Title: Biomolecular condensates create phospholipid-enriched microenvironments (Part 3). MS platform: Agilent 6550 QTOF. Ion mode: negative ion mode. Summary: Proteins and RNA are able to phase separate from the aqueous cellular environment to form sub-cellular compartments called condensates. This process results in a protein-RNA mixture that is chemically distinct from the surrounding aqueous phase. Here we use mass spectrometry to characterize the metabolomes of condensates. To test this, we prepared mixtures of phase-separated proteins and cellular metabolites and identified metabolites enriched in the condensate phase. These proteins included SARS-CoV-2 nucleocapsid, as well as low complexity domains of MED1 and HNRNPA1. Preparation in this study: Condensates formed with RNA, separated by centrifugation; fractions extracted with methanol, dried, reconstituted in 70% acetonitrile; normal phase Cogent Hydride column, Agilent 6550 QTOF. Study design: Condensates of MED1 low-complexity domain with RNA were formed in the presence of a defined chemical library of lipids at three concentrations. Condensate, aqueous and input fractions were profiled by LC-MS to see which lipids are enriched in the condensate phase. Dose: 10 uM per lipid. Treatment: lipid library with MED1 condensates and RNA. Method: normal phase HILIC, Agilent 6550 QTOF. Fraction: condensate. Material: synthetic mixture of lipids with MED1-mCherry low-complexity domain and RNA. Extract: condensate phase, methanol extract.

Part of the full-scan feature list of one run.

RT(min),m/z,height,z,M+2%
26.14,203.946,7.1e3,-,-
26.14,681.067,7.1e3,-,-
26.16,281.041,8.0e3,-,-
26.16,34.968,7.5e3,-,-
26.16,308.106,7.1e3,-,-
26.18,145.049,1.7e4,-,-
26.18,102.006,8.8e3,-,-
26.21,176.999,1.1e4,-,-
26.21,179.015,9.2e3,-,-
26.21,196.026,7.0e3,-,-
26.23,203.001,8.0e3,-,-
26.28,295.010,1.1e4,-,-
26.28,674.040,8.3e3,-,-
26.29,202.999,9.1e3,-,-
26.29,147.030,8.9e3,-,-
26.29,249.034,8.6e3,-,-
26.31,192.032,2.7e4,-,-
26.31,973.157,1.3e4,-,-
26.31,288.034,1.2e4,-,-
26.31,339.017,9.8e3,-,-
26.31,276.168,9.7e3,-,-
26.31,205.023,9.3e3,-,-
26.31,289.030,8.9e3,-,-
26.31,464.115,8.5e3,-,-
26.31,358.996,8.3e3,-,-
26.32,657.126,2.1e4,-,-
26.32,649.159,9.8e3,-,-
26.32,235.096,9.1e3,-,-
26.32,162.043,8.9e3,-,-
26.34,635.144,3.3e4,-,-
26.34,951.175,1.2e4,-,-
26.34,203.946,8.4e3,-,-
26.36,206.015,1.0e4,-,-
26.36,285.170,7.3e3,-,-
26.38,349.057,1.5e4,-,-
26.38,161.020,8.5e3,-,-
26.41,328.083,9.6e3,-,-
26.41,157.060,8.1e3,-,-
26.42,636.147,9.2e3,-,-
26.42,644.113,7.6e3,-,-
